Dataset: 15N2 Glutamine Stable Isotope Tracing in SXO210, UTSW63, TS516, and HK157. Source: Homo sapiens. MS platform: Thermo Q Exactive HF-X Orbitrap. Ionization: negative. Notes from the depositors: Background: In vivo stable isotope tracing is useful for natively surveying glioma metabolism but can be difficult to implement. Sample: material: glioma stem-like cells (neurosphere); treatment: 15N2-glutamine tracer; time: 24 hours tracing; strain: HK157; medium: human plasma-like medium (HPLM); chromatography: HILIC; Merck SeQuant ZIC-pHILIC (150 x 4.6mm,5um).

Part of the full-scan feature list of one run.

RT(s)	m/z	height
535	168.985	2.0e5
535	443.046	1.8e5
535	288.006	1.7e5
535	351.969	1.4e5
535	120.981	1.2e5
535	403.011	9.1e4
535	289.995	5.9e4
535	454.078	5.9e4
535	411.990	5.4e4
535	448.044	5.3e4
535	427.965	4.8e4
535	492.033	4.0e4
535	326.187	3.6e4
536	243.042	6.1e5
536	446.050	3.9e5
536	222.057	3.7e5
536	445.053	3.0e5
536	259.016	2.9e5
536	447.047	2.8e5
536	168.993	2.4e5
536	131.035	1.4e5
536	324.025	1.2e5
536	134.028	1.1e5
536	190.036	7.8e4
536	363.002	7.1e4
536	314.002	5.0e4
536	309.988	4.8e4
536	119.059	4.7e4
536	433.972	4.6e4
536	186.041	4.5e4
536	244.039	4.5e4
537	607.071	6.4e5
537	606.074	3.4e5
537	378.974	9.0e4
537	283.034	8.9e4
537	302.533	7.6e4
537	233.078	6.6e4
537	382.550	6.3e4
537	170.997	5.8e4
537	227.201	5.4e4
537	299.008	5.2e4
537	324.038	4.9e4
537	613.140	4.6e4
537	615.134	4.3e4
537	341.019	4.3e4
538	356.992	5.0e5
538	203.067	2.3e5
538	374.979	1.9e5
538	303.032	1.6e5
538	376.975	9.6e4
538	272.088	5.1e4
538	204.064	5.0e4
538	119.037	4.8e4
538	139.975	4.7e4
538	394.948	4.5e4
539	324.945	4.3e5
539	246.968	3.7e5
539	228.957	1.1e5
539	208.065	1.1e5
539	390.953	1.0e5
539	645.027	4.8e4
539	402.923	4.2e4
540	629.053	1.1e5
540	311.168	1.0e5
540	174.947	9.9e4
540	325.045	5.8e4
540	351.997	5.7e4
540	116.959	5.6e4
540	392.950	5.5e4
540	299.965	5.0e4
542	193.035	9.4e4
542	250.994	6.4e4
542	628.056	5.5e4
542	217.046	3.8e4
542	285.989	3.7e4
543	369.983	2.6e5
543	347.003	1.4e5
543	319.114	8.5e4
543	163.061	8.5e4
543	467.959	3.7e4
543	223.028	3.6e4
544	385.957	1.2e5
544	451.986	4.3e4
544	409.975	3.7e4
545	348.998	5.6e4
545	188.056	4.5e4
545	124.007	4.4e4
546	219.062	5.9e4
546	418.901	4.3e4
546	178.072	3.7e4
547	168.031	4.9e4
547	145.062	4.1e4
547	280.903	3.7e4
547	384.952	3.5e4
549	189.051	4.3e5
549	129.019	2.3e5
549	190.048	8.9e4
549	209.934	8.9e4
549	339.927	4.6e4
550	185.010	7.1e5
550	251.003	1.1e5
550	154.014	9.5e4
550	328.981	8.9e4
550	119.059	4.9e4
550	172.025	4.8e4
550	229.012	4.7e4
550	103.040	4.4e4
550	289.115	4.3e4
550	119.037	3.8e4
551	460.984	1.6e5
551	155.009	9.1e4
551	384.835	5.6e4
551	297.153	4.7e4
551	411.948	4.6e4
551	462.955	4.0e4
551	522.922	3.8e4
552	337.000	6.7e5
552	291.083	3.3e5
552	541.034	2.6e5
552	116.035	2.4e5
552	356.999	2.4e5
552	519.052	2.4e5
552	414.977	1.7e5
552	318.989	1.4e5
552	316.981	1.0e5
552	378.981	9.5e4
552	112.040	8.8e4
552	439.002	8.3e4
552	139.007	7.0e4
552	242.965	5.2e4
552	332.974	5.2e4
552	560.140	4.8e4
552	563.016	4.7e4
552	285.019	4.7e4
552	315.960	4.6e4
552	363.007	4.5e4
552	600.972	4.4e4
552	289.964	4.3e4
552	88.988	4.2e4
552	94.998	3.8e4
552	157.062	3.7e4
552	339.200	3.6e4
553	78.959	7.2e5
553	362.996	1.7e5
553	333.971	1.5e5
553	426.022	1.3e5
553	445.010	1.1e5
553	557.007	9.2e4
553	423.028	8.9e4
553	200.954	7.9e4
553	427.019	6.7e4
553	440.973	6.2e4
553	428.016	4.7e4
553	362.000	4.6e4
553	267.028	4.2e4
553	482.102	4.1e4
554	258.943	1.1e5
554	303.003	8.2e4
554	476.958	7.6e4
554	135.031	6.7e4
554	96.960	4.6e4
554	351.099	3.9e4
554	209.012	3.7e4
556	237.091	5.1e4
556	384.989	4.6e4
556	542.987	4.1e4
557	216.928	4.5e4
558	156.991	6.8e5
558	346.993	5.9e5
558	350.102	1.1e5
558	158.970	8.6e4
558	140.917	5.3e4
558	80.012	4.4e4
559	210.931	3.0e5
560	298.069	7.3e4
562	154.026	4.2e5
562	141.020	7.5e4
562	327.181	5.2e4
562	140.986	5.2e4
562	435.119	4.4e4
563	145.014	5.2e5
563	135.031	3.9e5
563	110.036	3.0e5
563	103.003	2.8e5
563	447.062	5.5e4
563	119.011	4.9e4
564	96.970	7.5e5
564	425.080	2.1e5
564	202.037	9.7e4
564	356.898	6.6e4
564	283.055	5.0e4
564	260.918	4.7e4
564	87.047	4.2e4
564	314.905	3.7e4
565	101.024	3.1e5
565	229.111	2.9e5
565	229.041	1.9e5
565	229.054	1.4e5
565	351.012	1.1e5
565	137.996	1.0e5
565	335.047	7.8e4
565	229.066	6.1e4
565	259.920	5.5e4
565	426.077	4.3e4
565	289.033	4.2e4
565	321.028	3.6e4
566	230.045	4.4e5
566	267.003	8.3e4
566	251.029	8.3e4
566	93.009	7.3e4
566	298.931	6.3e4
566	229.029	5.4e4
566	282.957	5.2e4
566	119.037	4.2e4
566	155.037	4.1e4
567	228.984	2.0e5
567	231.052	5.5e4
567	288.985	4.0e4
569	229.113	2.7e5
569	229.042	1.6e5
569	159.031	8.3e4
569	362.906	5.9e4
569	96.977	4.8e4
569	333.033	4.8e4
569	448.989	3.9e4
570	99.006	3.9e5
570	76.970	1.5e5
570	238.910	4.3e4
570	341.924	4.3e4
570	229.035	3.6e4
571	133.018	7.3e4
571	133.005	5.2e4
572	168.985	1.0e5
572	384.832	7.6e4
572	154.996	6.6e4
572	378.880	4.5e4
572	122.033	3.6e4
573	236.988	4.2e5
573	199.969	1.6e5
573	168.949	1.3e5
573	235.991	1.0e5
573	140.986	5.9e4
573	252.973	4.5e4
573	101.042	3.9e4
573	73.018	3.9e4
574	71.014	1.5e5
574	314.965	1.3e5
574	588.026	1.1e5
574	178.972	9.7e4
574	603.003	6.0e4
574	119.011	5.2e4
574	538.860	4.0e4
574	609.012	3.8e4
576	241.012	1.1e5
576	604.000	7.4e4
576	116.007	6.7e4
576	385.108	6.2e4
576	384.957	5.4e4
576	319.043	4.1e4
576	624.986	3.9e4
577	565.048	5.4e5
577	566.044	4.8e5
577	210.008	2.1e5
577	587.029	1.3e5
577	122.022	7.7e4
577	610.009	3.7e4
578	536.069	6.1e4
578	194.997	4.6e4
578	195.042	4.0e4
579	116.928	2.2e5
579	340.924	1.4e5
579	252.026	3.7e4
580	224.856	6.0e4
580	384.986	4.7e4
580	137.998	3.7e4
581	139.999	9.2e4
581	168.994	5.6e4
581	155.947	5.4e4
583	154.947	6.1e5
583	116.972	1.7e5
583	169.031	1.1e5
583	302.947	1.0e5
583	141.048	4.6e4
583	119.059	4.5e4
583	146.009	3.9e4
584	99.006	4.9e5
584	384.952	5.3e4
584	229.042	5.0e4
584	292.946	4.4e4
585	217.030	2.3e5
585	246.981	1.8e5
585	94.982	5.6e4
585	275.088	4.3e4
585	143.991	3.6e4
585	321.028	3.5e4
586	174.954	1.5e5
587	232.924	3.7e5
587	173.957	2.4e5
587	76.970	1.8e5
587	204.970	1.3e5
587	168.985	1.2e5
587	286.916	7.1e4
587	313.931	5.1e4
587	456.857	4.7e4
587	119.011	4.7e4
587	119.059	3.9e4
589	116.928	2.2e5
589	220.944	2.1e5
589	302.890	7.7e4
589	176.983	4.4e4
590	182.997	5.8e4
590	280.957	5.5e4
590	384.893	5.5e4
590	360.932	5.4e4
590	368.919	5.2e4
590	135.031	3.8e4
590	270.942	3.6e4
591	175.036	8.5e4
591	168.993	5.8e4
591	233.924	5.7e4
591	99.020	3.8e4
592	96.970	5.4e5
592	132.030	2.1e5
592	176.033	1.7e5
592	157.999	1.2e5
592	152.986	1.0e5
592	204.913	9.6e4
592	177.030	6.4e4
593	116.928	2.5e5
593	141.020	5.4e4
593	204.005	4.3e4
594	168.949	1.1e5
596	174.040	5.8e4
596	251.032	4.4e4
596	339.200	3.9e4
596	339.063	3.8e4
597	156.991	6.2e5
597	338.066	2.1e5
597	305.068	1.9e5
597	174.947	7.4e4
598	263.475	1.9e5
598	265.148	1.7e5
598	137.940	1.6e5
598	208.065	1.1e5
598	293.486	1.0e5
598	236.988	9.9e4
598	333.971	9.4e4
598	633.126	9.3e4
598	170.997	5.7e4
598	314.965	5.5e4
598	649.101	5.1e4
598	429.013	4.9e4
598	160.025	4.9e4
598	360.011	4.2e4
598	252.490	3.7e4
599	261.073	5.4e5
599	611.144	4.9e5
599	306.076	3.6e5
599	291.083	3.1e5
599	527.970	2.8e5
599	508.978	2.4e5
599	587.979	1.6e5
599	325.184	1.5e5
599	543.944	1.4e5
599	544.941	6.8e4
599	203.067	5.8e4
599	294.483	4.5e4
599	200.986	3.9e4
599	215.067	3.7e4
600	507.982	4.9e5
600	115.999	4.9e5
600	343.995	4.2e5
600	135.945	4.1e5
600	426.022	2.5e5
600	336.898	1.8e5
600	361.007	1.6e5
600	528.967	1.3e5
600	241.980	1.1e5
600	549.952	1.0e5
600	428.016	1.0e5
600	565.926	9.6e4
600	217.003	8.7e4
600	527.958	7.7e4
600	210.008	7.3e4
600	195.992	6.4e4
600	590.970	5.3e4
600	396.865	5.2e4
600	545.939	5.0e4
600	200.912	4.3e4
600	655.109	4.0e4
600	234.913	4.0e4
600	393.072	3.6e4
601	506.984	6.6e5
601	78.959	3.8e5
601	191.019	2.7e5
601	427.019	1.2e5
601	264.472	8.3e4
601	335.902	6.0e4
601	139.007	6.0e4
601	530.961	5.8e4
